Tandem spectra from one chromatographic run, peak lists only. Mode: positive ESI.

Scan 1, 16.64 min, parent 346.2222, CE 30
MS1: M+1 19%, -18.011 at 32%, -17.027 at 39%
88.112 : 1000,
55.714 : 980,
92.239 : 770,
56.304 : 673,
133.406 : 645

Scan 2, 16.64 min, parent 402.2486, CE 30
88.112 : 1000,
102.127 : 436,
283.263 : 408,
246.794 : 366,
339.178 : 331,
117.908 : 316,
84.032 : 311

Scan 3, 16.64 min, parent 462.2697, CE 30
88.112 : 1000,
102.127 : 841,
105.879 : 507,
241.269 : 478,
97.065 : 421

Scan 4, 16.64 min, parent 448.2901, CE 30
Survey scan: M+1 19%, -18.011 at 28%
88.112 : 1000,
327.036 : 135,
96.454 : 125

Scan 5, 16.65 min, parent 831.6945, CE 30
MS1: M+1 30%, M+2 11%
102.128 : 1000,
184.074 : 285,
339.290 : 176,
105.934 : 97,
366.987 : 97,
106.844 : 96,
259.743 : 95

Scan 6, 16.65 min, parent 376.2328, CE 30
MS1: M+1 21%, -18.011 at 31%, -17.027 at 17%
88.112 : 1000,
59.060 : 937,
97.065 : 766,
122.965 : 716

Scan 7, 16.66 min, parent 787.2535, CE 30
184.073 : 1000,
86.096 : 26,
125.000 : 14

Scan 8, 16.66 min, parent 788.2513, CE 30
184.073 : 1000,
185.076 : 42,
86.096 : 29,
125.000 : 17

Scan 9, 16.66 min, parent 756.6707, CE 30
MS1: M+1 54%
339.289 : 1000,
615.570 : 372,
418.311 : 339,
291.646 : 308,
268.613 : 304,
96.178 : 269

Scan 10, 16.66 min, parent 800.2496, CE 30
184.073 : 1000,
658.585 : 127,
659.588 : 45,
184.052 : 43,
88.112 : 32,
86.096 : 23,
95.085 : 19,
116.084 : 17,
125.000 : 17

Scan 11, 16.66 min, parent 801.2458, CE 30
184.073 : 1000,
185.077 : 40,
659.585 : 36,
124.999 : 28,
86.097 : 27,
250.254 : 23

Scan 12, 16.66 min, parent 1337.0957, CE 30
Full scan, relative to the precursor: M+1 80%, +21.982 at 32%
245.589 : 1000,
1176.310 : 866,
798.521 : 847

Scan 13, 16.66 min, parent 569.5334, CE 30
133.086 : 1000,
89.060 : 967,
513.081 : 443,
88.112 : 432,
97.008 : 408,
267.196 : 402,
61.009 : 394

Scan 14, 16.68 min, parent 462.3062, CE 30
88.112 : 1000,
102.128 : 714,
59.060 : 497,
123.081 : 442,
97.065 : 384,
161.208 : 288

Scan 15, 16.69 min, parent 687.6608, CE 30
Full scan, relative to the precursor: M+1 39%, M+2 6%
624.595 : 1000,
133.086 : 434,
268.263 : 403,
250.251 : 385,
101.108 : 306,
147.951 : 284,
135.167 : 246,
246.229 : 245,
112.992 : 219

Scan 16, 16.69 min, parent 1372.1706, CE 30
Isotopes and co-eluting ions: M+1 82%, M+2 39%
339.290 : 1000,
669.992 : 201,
1087.146 : 185,
281.883 : 184

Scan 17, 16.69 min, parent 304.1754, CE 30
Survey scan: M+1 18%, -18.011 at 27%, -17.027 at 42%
59.411 : 1000,
241.363 : 989,
114.503 : 949,
274.171 : 918,
104.319 : 912,
66.212 : 885,
193.614 : 876,
211.999 : 840

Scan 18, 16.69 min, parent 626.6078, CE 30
626.600 : 1000,
269.267 : 296,
591.528 : 292,
608.593 : 260,
444.787 : 177,
393.072 : 170,
75.098 : 163,
114.155 : 146

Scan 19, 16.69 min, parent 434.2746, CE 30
88.112 : 1000,
59.060 : 823,
74.097 : 589,
97.064 : 541,
363.335 : 491

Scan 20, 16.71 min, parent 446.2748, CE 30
88.112 : 1000,
102.128 : 239,
137.097 : 172,
161.208 : 161

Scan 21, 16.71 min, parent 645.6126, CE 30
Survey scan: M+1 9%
627.605 : 1000,
269.267 : 612,
268.264 : 591,
270.270 : 568,
109.100 : 507,
250.254 : 464,
69.069 : 401,
466.946 : 400,
251.256 : 380,
625.586 : 375,
435.359 : 363,
260.250 : 350,
121.101 : 329,
161.206 : 319

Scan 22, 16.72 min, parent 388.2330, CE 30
88.112 : 1000,
59.060 : 211,
125.444 : 135,
119.272 : 131,
54.444 : 130,
56.785 : 128,
78.615 : 122

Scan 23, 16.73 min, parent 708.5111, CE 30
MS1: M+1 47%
495.266 : 1000,
551.327 : 905,
607.391 : 691,
663.453 : 338,
552.332 : 138,
439.203 : 127,
496.268 : 70,
608.399 : 65,
204.139 : 61,
583.601 : 57,
243.050 : 55,
446.147 : 54,
95.970 : 53

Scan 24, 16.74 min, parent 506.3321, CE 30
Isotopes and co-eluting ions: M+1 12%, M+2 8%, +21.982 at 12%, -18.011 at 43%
88.112 : 1000,
103.708 : 477,
68.778 : 425,
128.991 : 375,
114.590 : 364

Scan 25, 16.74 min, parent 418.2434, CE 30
88.112 : 1000,
74.096 : 496,
66.899 : 373,
60.081 : 349,
270.193 : 336,
51.077 : 324

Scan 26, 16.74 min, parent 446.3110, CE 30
88.112 : 1000,
102.128 : 253,
198.839 : 203,
80.948 : 186

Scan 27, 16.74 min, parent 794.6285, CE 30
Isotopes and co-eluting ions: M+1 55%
132.138 : 1000,
184.073 : 823,
87.820 : 497,
432.569 : 454,
138.714 : 453,
568.072 : 437

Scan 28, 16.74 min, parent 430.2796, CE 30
88.112 : 1000,
103.218 : 252,
188.350 : 242,
148.217 : 231,
228.807 : 222,
194.068 : 211,
56.104 : 210,
162.334 : 201,
193.564 : 194

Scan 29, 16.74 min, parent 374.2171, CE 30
74.096 : 1000,
151.161 : 693,
88.112 : 665,
252.176 : 619

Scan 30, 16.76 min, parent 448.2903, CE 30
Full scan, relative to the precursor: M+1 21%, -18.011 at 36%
88.112 : 1000,
59.060 : 312,
77.280 : 273,
215.455 : 259,
78.623 : 233,
98.981 : 231

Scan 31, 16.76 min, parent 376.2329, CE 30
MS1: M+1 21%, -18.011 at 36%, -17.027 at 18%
97.065 : 1000,
123.080 : 836,
59.060 : 824,
293.784 : 792,
247.150 : 774,
74.889 : 740

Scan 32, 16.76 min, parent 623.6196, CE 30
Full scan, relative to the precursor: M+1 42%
589.524 : 1000,
325.274 : 247,
339.292 : 220,
121.054 : 178,
414.761 : 152

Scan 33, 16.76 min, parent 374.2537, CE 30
88.112 : 1000,
59.060 : 728,
70.086 : 428,
74.982 : 401,
54.020 : 388

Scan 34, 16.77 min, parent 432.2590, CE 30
88.112 : 1000,
59.061 : 433,
190.860 : 390,
314.758 : 384

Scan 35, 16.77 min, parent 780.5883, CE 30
118.122 : 1000,
656.598 : 546,
780.586 : 499,
671.923 : 203,
176.993 : 201,
83.097 : 177

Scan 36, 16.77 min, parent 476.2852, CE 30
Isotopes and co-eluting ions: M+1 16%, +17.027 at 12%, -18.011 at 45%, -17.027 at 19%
59.060 : 1000,
88.112 : 796,
232.782 : 711,
123.080 : 643,
175.161 : 575

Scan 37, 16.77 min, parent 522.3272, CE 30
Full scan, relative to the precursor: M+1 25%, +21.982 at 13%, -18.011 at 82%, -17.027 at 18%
352.086 : 1000,
56.140 : 908,
143.576 : 907,
479.741 : 867,
61.193 : 857,
84.122 : 843,
157.546 : 815

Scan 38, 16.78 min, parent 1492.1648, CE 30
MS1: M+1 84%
619.566 : 1000,
591.571 : 832,
620.564 : 118,
592.573 : 106,
184.074 : 51,
619.696 : 37,
818.737 : 33,
431.896 : 27,
458.757 : 27,
307.842 : 24,
619.465 : 16

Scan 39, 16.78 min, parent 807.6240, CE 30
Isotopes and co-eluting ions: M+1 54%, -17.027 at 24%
184.074 : 1000,
432.014 : 317,
183.773 : 315,
118.713 : 290,
214.362 : 284,
144.134 : 280,
114.372 : 269,
107.306 : 264

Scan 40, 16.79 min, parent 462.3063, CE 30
102.127 : 1000,
251.863 : 934,
318.098 : 920,
434.721 : 865,
69.082 : 789,
184.066 : 764,
72.983 : 727

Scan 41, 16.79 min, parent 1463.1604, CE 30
591.571 : 1000,
308.294 : 46,
592.575 : 44,
184.073 : 29,
265.254 : 17,
339.288 : 15,
425.302 : 15,
253.287 : 15,
340.295 : 14,
447.027 : 11,
1079.428 : 11,
470.763 : 10

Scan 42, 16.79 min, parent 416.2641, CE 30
88.112 : 1000,
192.886 : 722,
112.866 : 689,
162.208 : 651,
67.036 : 649

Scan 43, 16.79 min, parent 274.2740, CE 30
274.274 : 1000,
186.898 : 180,
221.116 : 172,
145.973 : 167,
151.898 : 163

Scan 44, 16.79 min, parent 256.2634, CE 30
256.262 : 1000,
70.890 : 188,
73.261 : 186,
119.256 : 168,
55.572 : 151

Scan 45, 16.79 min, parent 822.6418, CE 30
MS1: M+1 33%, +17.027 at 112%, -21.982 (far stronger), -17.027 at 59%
822.642 : 1000,
184.073 : 266,
185.078 : 102,
186.077 : 71

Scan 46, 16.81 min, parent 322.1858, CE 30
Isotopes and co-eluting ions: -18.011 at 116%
125.079 : 1000,
317.292 : 993,
211.988 : 984,
298.962 : 956,
270.220 : 910

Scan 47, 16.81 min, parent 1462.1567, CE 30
591.572 : 1000,
184.074 : 372,
339.290 : 253,
325.275 : 153,
991.431 : 98,
366.396 : 91,
491.364 : 89

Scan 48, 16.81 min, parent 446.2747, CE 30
88.112 : 1000,
275.292 : 412,
421.884 : 395,
314.784 : 357,
187.126 : 346,
246.132 : 333

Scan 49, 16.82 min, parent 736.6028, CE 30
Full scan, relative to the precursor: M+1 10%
595.584 : 1000,
594.585 : 557,
593.586 : 481,
85.101 : 435,
189.873 : 405,
222.972 : 345,
314.766 : 337

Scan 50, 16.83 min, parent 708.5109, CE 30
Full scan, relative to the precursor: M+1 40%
495.265 : 1000,
607.390 : 836,
551.329 : 669,
663.454 : 404,
608.398 : 171,
439.206 : 139,
461.999 : 106,
400.411 : 98

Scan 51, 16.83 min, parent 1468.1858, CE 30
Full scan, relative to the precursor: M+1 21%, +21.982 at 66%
593.581 : 1000,
592.571 : 958,
184.072 : 492,
594.581 : 443,
591.574 : 421,
297.729 : 214,
167.950 : 193

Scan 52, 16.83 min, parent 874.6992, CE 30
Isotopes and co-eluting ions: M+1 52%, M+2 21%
184.073 : 1000,
816.651 : 81,
143.158 : 40,
392.106 : 37

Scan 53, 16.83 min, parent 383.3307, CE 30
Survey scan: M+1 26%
383.328 : 1000,
80.474 : 211,
67.988 : 208,
117.702 : 203,
334.517 : 196,
87.937 : 193,
56.345 : 189,
86.764 : 163

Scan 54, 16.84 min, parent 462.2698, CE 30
88.112 : 1000,
64.978 : 614,
70.650 : 553,
84.422 : 533

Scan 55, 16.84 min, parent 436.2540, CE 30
149.023 : 1000,
167.034 : 162,
71.086 : 143,
53.942 : 106,
85.046 : 84,
58.948 : 79

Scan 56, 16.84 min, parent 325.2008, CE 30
53.425 : 1000,
134.991 : 975,
152.635 : 952,
56.924 : 832

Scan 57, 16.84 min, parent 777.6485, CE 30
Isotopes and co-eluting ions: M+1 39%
184.073 : 1000,
186.077 : 370,
614.404 : 353,
210.940 : 336,
111.939 : 327

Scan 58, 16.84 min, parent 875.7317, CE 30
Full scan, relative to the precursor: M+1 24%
184.073 : 1000,
95.305 : 50,
443.141 : 50,
207.460 : 46,
95.183 : 44,
119.706 : 43

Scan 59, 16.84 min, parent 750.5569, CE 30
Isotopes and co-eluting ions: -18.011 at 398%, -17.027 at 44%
88.112 : 1000,
96.997 : 69,
466.343 : 65,
147.815 : 59

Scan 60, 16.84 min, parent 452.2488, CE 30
239.150 : 1000,
133.085 : 997,
89.060 : 940,
99.044 : 722,
186.887 : 659

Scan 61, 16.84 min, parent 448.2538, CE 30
88.112 : 1000,
131.137 : 274,
75.097 : 273,
69.023 : 263,
299.732 : 249

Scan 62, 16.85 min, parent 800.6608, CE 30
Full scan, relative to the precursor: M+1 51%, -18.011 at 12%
184.073 : 1000,
250.253 : 865,
602.587 : 214,
238.253 : 157,
617.549 : 102,
268.263 : 90,
620.599 : 71,
590.586 : 69,
604.602 : 45,
185.076 : 37,
236.237 : 37,
251.257 : 32,
370.368 : 31,
95.085 : 29

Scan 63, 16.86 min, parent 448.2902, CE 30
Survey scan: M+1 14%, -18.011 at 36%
88.112 : 1000,
59.060 : 329,
63.644 : 229,
116.568 : 196

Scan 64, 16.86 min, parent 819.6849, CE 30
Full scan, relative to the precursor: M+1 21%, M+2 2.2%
184.073 : 1000,
185.076 : 358,
186.078 : 264,
125.000 : 43,
202.108 : 40,
187.082 : 38,
88.112 : 38,
91.870 : 35,
216.154 : 31,
363.959 : 30,
125.957 : 29

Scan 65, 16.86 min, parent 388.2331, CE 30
88.112 : 1000,
224.697 : 156,
74.845 : 153,
151.319 : 149,
61.474 : 149,
58.478 : 146,
57.029 : 142,
357.341 : 137

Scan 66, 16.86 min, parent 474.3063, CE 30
59.060 : 1000,
88.112 : 773,
321.872 : 664,
169.006 : 571

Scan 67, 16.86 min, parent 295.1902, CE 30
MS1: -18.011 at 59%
62.689 : 1000,
123.080 : 999,
112.380 : 784,
51.825 : 763,
86.392 : 752,
129.974 : 718

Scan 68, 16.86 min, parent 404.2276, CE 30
88.112 : 1000,
90.283 : 484,
312.609 : 455,
327.887 : 451,
61.368 : 422,
148.347 : 409,
80.485 : 390,
80.643 : 387,
190.685 : 385,
85.514 : 378,
376.082 : 371,
84.735 : 343

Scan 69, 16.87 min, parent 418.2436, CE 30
88.112 : 1000,
225.832 : 595,
66.949 : 528,
137.896 : 503

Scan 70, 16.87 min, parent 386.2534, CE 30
88.112 : 1000,
101.528 : 387,
69.093 : 367,
101.695 : 365,
383.123 : 356,
303.563 : 327,
73.591 : 304

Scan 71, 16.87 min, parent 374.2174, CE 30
88.112 : 1000,
153.356 : 462,
53.374 : 442,
63.313 : 408,
73.604 : 403,
179.666 : 382

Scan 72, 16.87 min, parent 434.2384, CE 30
88.112 : 1000,
59.061 : 533,
88.105 : 364,
276.779 : 345,
101.995 : 328,
112.143 : 320

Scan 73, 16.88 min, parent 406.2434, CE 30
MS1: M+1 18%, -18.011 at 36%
88.112 : 1000,
62.705 : 643,
57.596 : 633,
55.751 : 631,
123.362 : 596,
94.427 : 560

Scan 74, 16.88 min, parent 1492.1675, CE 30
619.568 : 1000,
591.571 : 953,
209.058 : 260,
212.092 : 241

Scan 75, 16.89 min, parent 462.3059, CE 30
88.112 : 1000,
59.060 : 971,
162.206 : 573,
373.346 : 532,
102.128 : 440

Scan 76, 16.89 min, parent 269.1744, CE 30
251.129 : 1000,
201.943 : 946,
115.844 : 895,
107.977 : 796

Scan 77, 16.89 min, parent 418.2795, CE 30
88.112 : 1000,
74.096 : 520,
174.862 : 441,
56.803 : 415,
51.615 : 382,
50.564 : 379,
74.521 : 373,
59.804 : 320

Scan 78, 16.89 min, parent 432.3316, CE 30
88.112 : 1000,
59.060 : 353,
159.065 : 165,
78.953 : 138

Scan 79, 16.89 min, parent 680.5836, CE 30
551.333 : 1000,
495.265 : 869,
607.396 : 561,
412.068 : 419,
126.000 : 414

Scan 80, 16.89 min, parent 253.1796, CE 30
154.650 : 1000,
65.814 : 873,
56.386 : 871,
70.276 : 839,
87.190 : 836,
114.005 : 829,
131.035 : 804,
101.058 : 788,
59.326 : 749,
50.362 : 744,
64.156 : 729

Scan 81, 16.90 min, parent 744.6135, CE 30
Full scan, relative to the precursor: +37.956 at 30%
327.291 : 1000,
586.593 : 965,
250.253 : 639,
339.290 : 618,
604.605 : 564,
603.566 : 429,
83.085 : 427,
81.070 : 342,
309.696 : 314,
109.101 : 313,
719.087 : 296

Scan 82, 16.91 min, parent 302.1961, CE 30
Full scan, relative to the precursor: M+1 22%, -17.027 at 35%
63.197 : 1000,
129.985 : 803,
69.842 : 787,
50.874 : 773,
161.663 : 751,
112.622 : 695

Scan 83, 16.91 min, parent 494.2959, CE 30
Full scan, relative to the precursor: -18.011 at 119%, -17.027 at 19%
102.127 : 1000,
219.126 : 970,
76.008 : 920,
59.060 : 899,
390.038 : 758,
53.977 : 756

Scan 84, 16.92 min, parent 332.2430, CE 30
88.112 : 1000,
101.946 : 562,
133.613 : 543,
91.857 : 535,
56.250 : 527

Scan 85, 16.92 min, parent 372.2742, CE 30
88.112 : 1000,
65.585 : 304,
103.756 : 303,
52.306 : 300

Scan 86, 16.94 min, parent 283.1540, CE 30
283.150 : 1000,
87.974 : 979,
74.269 : 958,
66.106 : 884,
208.356 : 816

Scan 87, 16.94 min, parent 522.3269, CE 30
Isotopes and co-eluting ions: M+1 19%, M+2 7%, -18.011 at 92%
88.112 : 1000,
418.816 : 547,
55.429 : 541,
70.208 : 519,
174.584 : 511,
176.626 : 506,
151.769 : 503,
151.453 : 493,
76.921 : 465

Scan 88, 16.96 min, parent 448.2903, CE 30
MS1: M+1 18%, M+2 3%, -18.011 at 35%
88.112 : 1000,
102.128 : 205,
59.060 : 193,
97.065 : 123,
448.290 : 118

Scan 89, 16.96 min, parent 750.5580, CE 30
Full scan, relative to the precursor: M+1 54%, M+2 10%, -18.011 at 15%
88.112 : 1000,
609.568 : 35,
298.122 : 30,
133.119 : 30,
335.845 : 27,
535.616 : 27

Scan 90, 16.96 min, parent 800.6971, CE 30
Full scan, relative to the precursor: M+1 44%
184.073 : 1000,
250.253 : 145,
248.077 : 73,
676.918 : 72,
336.053 : 72,
392.377 : 71

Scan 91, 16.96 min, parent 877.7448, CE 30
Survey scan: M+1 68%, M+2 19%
652.626 : 1000,
268.262 : 486,
670.635 : 292,
634.615 : 246,
184.074 : 177,
255.190 : 140,
286.276 : 116,
653.623 : 112,
633.756 : 102,
392.332 : 97,
364.761 : 91,
143.951 : 91

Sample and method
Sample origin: Caenorhabditis elegans
MS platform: Thermo Orbitrap ID-X Tribrid
Study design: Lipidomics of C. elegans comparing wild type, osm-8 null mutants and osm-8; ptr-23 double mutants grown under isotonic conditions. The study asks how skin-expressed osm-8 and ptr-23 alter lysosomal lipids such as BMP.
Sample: time: day 1 adult; medium: NGM plates with OP50, 51 mM NaCl; method: positive mode lipidomics, C18; genotype: osm-8(dr170) ptr-23(dr180) double mutant; material: whole worms (day 1 adults)
Dataset: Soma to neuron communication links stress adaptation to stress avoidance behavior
